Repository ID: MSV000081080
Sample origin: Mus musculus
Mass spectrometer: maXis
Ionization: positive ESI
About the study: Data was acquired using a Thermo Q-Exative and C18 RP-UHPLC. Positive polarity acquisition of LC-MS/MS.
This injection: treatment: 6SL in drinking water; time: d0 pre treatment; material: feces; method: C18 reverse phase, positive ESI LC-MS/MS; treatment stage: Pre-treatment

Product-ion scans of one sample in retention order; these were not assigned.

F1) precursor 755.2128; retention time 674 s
117.0994   30,
186.1326   32,
351.2355   29,
395.2666   27,
419.2744   24,
424.2928   33,
424.7881   30,
429.8014   26,
438.3012   24,
482.3306   29,
621.4381   32,
627.9537   26,
706.1779   142,
706.5135   265,
706.8453   269,
707.1843   116,
707.5121   69,
735.5353   31,
735.8655   28,
751.5612   29,
752.2236   24,
755.2153   1000

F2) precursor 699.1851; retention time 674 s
117.0956   338,
157.1084   411,
186.1338   329,
313.2128   405,
351.2380   342,
380.2636   421,
380.7628   335,
389.2676   800,
409.2827   911,
438.3070   648,
438.8067   707,
447.3121   534,
467.3271   1000,
467.8282   513,
496.3530   648,
505.3546   355,
525.3709   509,
525.8768   328,
554.3944   494,
563.3973   357,
583.4168   345,
679.4933   322

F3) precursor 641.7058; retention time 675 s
173.1068   140,
175.1400   118,
299.2036   209,
319.1750   117,
327.2427   122,
331.2273   123,
425.2675   128,
432.2820   181,
439.2497   130,
450.2969   118,
459.4082   138,
479.3442   123,
525.3622   164,
533.8691   140,
547.7195   115,
575.5709   117,
578.3882   127,
629.0549   133,
636.5916   144,
639.4296   138,
639.8712   125,
641.7064   1000

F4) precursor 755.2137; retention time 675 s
366.2455   19,
380.2606   23,
409.2867   24,
424.2895   24,
447.3179   19,
453.3089   29,
482.3382   21,
505.3639   23,
511.3544   19,
535.3749   21,
563.3983   19,
621.4528   19,
679.4811   22,
685.5029   20,
686.8307   22,
706.1794   113,
706.5151   174,
706.8515   157,
707.1819   106,
707.5156   34,
707.8507   33,
755.2137   1000

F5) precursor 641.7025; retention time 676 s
99.0845   67,
199.0990   68,
239.1732   68,
293.1750   102,
325.2268   82,
347.9086   66,
380.7614   78,
402.2682   113,
409.7870   70,
425.7839   78,
432.2816   67,
466.3324   78,
479.9969   104,
483.3226   71,
489.8438   86,
490.3220   79,
513.0024   88,
548.3800   92,
576.8865   70,
583.9087   73,
613.4417   107,
641.7034   1000

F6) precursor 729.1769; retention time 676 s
117.0982   43,
344.2363   28,
438.2957   29,
686.8240   32,
689.4874   48,
705.8414   71,
706.1783   816,
706.2919   29,
706.5124   1000,
706.7584   33,
706.8460   733,
707.0003   32,
707.1775   352,
707.2595   38,
707.3204   28,
707.5135   176,
707.6218   32,
707.8376   40,
725.1917   37,
725.8552   79,
726.1868   54,
726.5169   32

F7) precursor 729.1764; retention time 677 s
515.3333   29,
687.1786   32,
687.4426   37,
704.9593   31,
705.8023   38,
705.9901   31,
706.0896   40,
706.1768   860,
706.3912   54,
706.5136   1000,
706.6896   31,
706.7609   35,
706.8465   719,
707.1865   422,
707.2821   42,
707.5156   86,
707.8489   68,
711.0148   42,
725.8554   56,
726.1998   61,
726.5093   29,
726.8621   38

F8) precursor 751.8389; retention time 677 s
175.1378   64,
409.2822   61,
409.7832   65,
438.3064   84,
467.3278   95,
482.8289   61,
496.3486   71,
496.8516   72,
511.3589   53,
569.3969   82,
627.9557   55,
679.4893   52,
706.1796   854,
706.5115   1000,
706.6374   64,
706.8455   699,
707.1827   312,
707.5114   171,
707.8485   83,
709.5027   70,
748.2659   53,
749.5195   54

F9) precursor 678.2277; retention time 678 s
347.2195   206,
352.2276   258,
373.2491   176,
403.2644   220,
425.2825   183,
460.9904   178,
461.3129   260,
481.3178   171,
495.3313   281,
514.9993   204,
525.8645   194,
563.3897   197,
585.4185   211,
630.7016   307,
641.6777   178,
641.9396   180,
675.2206   185,
675.2601   180,
675.4738   173,
675.7327   178,
676.5054   178,
678.2239   1000

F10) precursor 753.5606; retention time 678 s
175.1402   60,
371.2570   65,
380.2612   69,
389.2646   111,
395.2643   102,
409.2841   79,
424.2869   113,
438.3071   63,
467.3304   79,
482.3333   105,
482.8290   70,
496.3523   61,
554.3922   71,
563.3962   63,
706.1763   703,
706.5154   1000,
706.8469   478,
707.1801   320,
707.5146   154,
707.8445   64,
709.4957   66,
751.2123   61

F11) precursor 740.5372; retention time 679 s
87.0513   33,
115.0786   66,
373.2488   45,
431.2957   50,
447.3125   42,
467.3332   41,
489.3310   56,
496.3537   42,
518.3682   44,
612.4545   37,
661.4623   35,
679.4962   56,
689.2452   34,
706.5258   45,
720.8566   108,
721.0279   36,
721.1837   171,
721.5270   76,
722.1902   65,
726.2955   46,
737.5344   63,
740.5349   1000

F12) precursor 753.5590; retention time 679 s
157.1297   77,
186.1299   96,
366.2404   114,
375.2494   67,
389.2672   96,
395.2691   76,
409.2869   69,
438.3074   131,
447.3099   70,
467.3327   100,
482.3255   109,
511.3531   89,
554.3956   104,
603.4348   73,
612.4440   93,
706.1785   896,
706.5123   1000,
706.8470   541,
707.1780   296,
707.5113   130,
737.5290   75,
750.8771   91

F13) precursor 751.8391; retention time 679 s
186.1340   101,
273.1987   114,
366.2458   93,
395.7720   94,
409.2798   125,
424.2887   94,
438.3014   128,
453.3109   165,
460.8275   86,
467.3266   104,
467.8340   133,
496.3536   112,
511.3552   104,
511.8572   85,
525.3724   105,
569.3982   94,
569.8970   96,
706.1765   799,
706.5115   1000,
706.8463   827,
707.1809   316,
707.5200   158

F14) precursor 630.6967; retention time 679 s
90.9816   134,
147.0187   134,
158.9718   150,
233.0164   138,
255.0704   179,
315.2235   126,
317.2138   150,
331.2234   128,
351.2427   146,
351.9025   130,
367.7398   126,
417.2955   130,
467.3380   134,
474.3174   126,
493.2405   169,
518.3339   138,
541.8819   130,
548.1799   128,
567.3917   136,
579.3062   134,
613.5895   152,
630.6972   1000

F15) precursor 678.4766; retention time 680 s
99.0826   111,
118.1029   147,
132.9918   115,
133.0958   142,
239.1559   121,
327.2394   160,
346.2050   111,
351.2353   125,
382.2253   119,
403.2597   165,
410.3224   127,
480.3193   113,
513.0519   113,
541.3575   163,
577.8917   145,
611.3854   125,
613.4225   188,
641.4389   113,
642.2314   128,
644.2432   157,
674.9722   136,
678.4774   1000

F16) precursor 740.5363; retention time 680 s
117.0964   29,
351.2350   22,
364.2518   25,
380.2600   27,
389.2656   25,
402.2972   24,
402.7705   26,
409.2813   37,
409.7766   21,
496.8536   26,
505.3556   21,
518.3560   27,
547.3873   23,
605.4303   21,
607.4296   30,
681.4589   21,
720.8505   45,
721.1827   31,
721.5215   35,
721.8723   20,
737.5332   37,
740.5345   1000

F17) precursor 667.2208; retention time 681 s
133.0891   129,
151.0912   93,
158.9710   117,
226.9638   96,
337.2242   96,
354.2295   98,
374.2433   89,
381.2579   95,
439.2959   161,
439.8076   89,
450.9859   94,
482.8493   105,
491.3347   116,
505.8543   106,
519.8660   116,
524.3524   88,
548.3797   90,
576.3955   90,
619.4265   89,
663.7177   99,
663.9554   102,
667.2204   1000

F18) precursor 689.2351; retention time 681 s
101.0652   127,
144.0782   130,
157.1063   126,
197.1206   166,
233.1953   116,
321.2058   113,
389.2588   129,
431.3040   135,
438.2948   123,
517.0309   116,
524.3570   149,
540.3878   126,
548.8826   143,
651.4684   138,
656.2176   199,
669.4414   126,
679.4999   115,
686.0126   127,
686.8288   441,
687.1637   632,
687.4942   161,
689.2366   1000

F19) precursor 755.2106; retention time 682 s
117.0944   16,
244.1791   11,
342.2316   14,
361.2324   18,
380.2649   13,
389.2686   18,
409.2765   33,
424.2902   14,
431.7978   12,
438.3048   12,
453.3133   15,
460.3195   12,
467.3285   16,
540.3652   12,
651.4624   12,
706.1724   58,
706.5076   70,
706.8448   62,
707.1769   13,
707.8500   13,
709.5035   14,
755.2100   1000

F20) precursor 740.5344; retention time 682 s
186.1309   15,
373.2531   19,
380.2546   15,
389.2580   16,
402.2704   16,
402.7735   27,
431.2950   20,
447.3113   22,
460.3165   19,
467.3245   23,
488.3247   24,
489.3412   25,
496.3519   27,
525.3713   16,
554.3978   16,
607.4278   15,
689.9907   16,
721.5179   19,
737.0133   23,
737.2769   18,
737.5377   16,
740.5342   1000

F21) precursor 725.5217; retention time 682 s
117.0968   60,
157.1271   61,
174.0779   54,
351.2319   66,
379.2482   57,
438.3033   118,
447.3026   85,
467.3234   66,
467.8249   58,
496.8420   53,
526.3742   57,
621.4319   54,
679.4867   76,
706.1746   421,
706.5089   573,
706.8400   195,
707.1677   149,
707.8376   64,
721.8470   217,
722.1810   76,
723.5029   64,
725.5232   1000

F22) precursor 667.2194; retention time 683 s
151.0909   119,
158.9703   97,
163.0058   86,
172.1136   67,
343.2340   110,
363.2084   114,
367.7386   79,
367.9101   65,
410.2681   76,
414.8882   62,
424.2886   103,
424.3234   65,
447.3273   82,
504.3586   90,
511.3621   99,
523.6957   62,
526.3546   78,
541.3804   61,
584.3873   62,
599.9110   78,
613.4323   78,
667.2183   1000

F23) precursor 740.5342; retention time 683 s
380.2642   17,
389.2630   15,
402.2716   28,
402.7835   20,
431.2959   15,
438.3036   29,
460.3196   15,
467.3282   21,
489.3330   12,
489.8383   21,
490.3490   12,
518.3615   14,
525.3610   14,
525.8778   14,
554.8968   16,
563.3899   19,
621.4447   14,
665.4685   15,
725.5103   16,
737.2763   18,
737.5286   13,
740.5346   1000

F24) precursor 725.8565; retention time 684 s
186.1323   31,
233.1884   26,
234.1882   25,
342.2283   26,
351.2422   31,
389.2615   58,
409.2810   33,
409.7805   26,
438.3016   56,
438.8050   37,
447.3116   26,
467.3300   31,
525.8713   28,
554.3859   34,
563.4103   23,
583.4136   28,
642.4576   25,
706.1746   211,
706.5061   112,
706.8400   63,
707.1796   46,
725.8568   1000

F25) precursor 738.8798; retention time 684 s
186.1314   879,
295.2072   594,
389.2654   943,
402.2728   898,
409.2830   703,
431.2870   610,
431.8000   661,
438.2992   840,
438.7968   604,
447.3107   975,
460.8249   821,
467.3227   601,
489.3388   639,
491.3328   559,
496.3463   601,
518.3646   623,
554.9010   1000,
621.4288   623,
723.5051   818,
736.7670   556,
737.0165   981,
737.2643   652

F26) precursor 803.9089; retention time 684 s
158.9689   34,
468.3394   35,
525.3656   45,
555.3780   50,
563.3915   36,
571.3883   37,
696.4793   50,
706.1898   33,
706.9272   34,
725.5271   52,
725.8287   41,
740.1982   33,
754.8768   109,
755.2115   214,
755.4725   37,
755.5453   111,
755.8865   76,
756.2266   45,
770.2876   34,
799.1949   39,
800.5768   36,
803.9103   1000

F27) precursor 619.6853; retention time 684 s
117.0999   111,
151.0956   108,
157.1070   115,
177.0119   119,
178.9932   103,
204.0999   106,
230.1595   102,
231.0803   123,
272.0067   121,
316.1971   103,
329.9787   102,
393.9906   165,
416.0103   124,
478.7632   110,
515.2993   124,
520.3478   144,
540.0195   261,
558.0258   214,
577.9075   105,
613.9465   108,
617.7206   118,
619.6877   1000

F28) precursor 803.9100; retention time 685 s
381.2538   37,
402.2784   29,
433.2864   34,
438.3126   39,
447.3089   40,
460.3140   46,
468.3151   44,
533.3599   34,
540.3742   44,
564.3957   29,
584.4088   34,
612.4155   29,
613.9218   32,
706.1636   32,
740.1912   34,
740.8848   31,
754.8720   51,
755.2078   80,
755.5430   82,
794.9629   35,
796.5605   28,
803.9091   1000

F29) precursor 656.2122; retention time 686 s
90.9850   84,
124.0874   72,
272.1378   70,
315.2010   81,
352.7331   69,
373.2368   74,
403.2554   72,
411.9492   71,
419.2787   105,
463.3045   103,
467.3140   77,
469.3145   114,
542.3563   70,
555.3766   100,
577.4069   86,
584.4012   111,
598.4308   82,
635.4203   70,
653.4409   70,
653.4973   85,
654.5547   75,
656.2098   1000

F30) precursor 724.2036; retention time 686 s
117.0946   494,
371.2499   479,
380.2624   794,
389.2704   455,
409.2793   472,
409.7830   650,
438.3042   885,
438.8013   450,
447.3153   985,
467.3253   807,
468.3353   408,
496.3467   411,
496.8444   760,
505.3539   538,
525.3709   663,
525.8713   655,
533.3514   448,
621.4354   435,
679.4803   394,
721.1858   826,
721.5175   1000,
721.8500   584
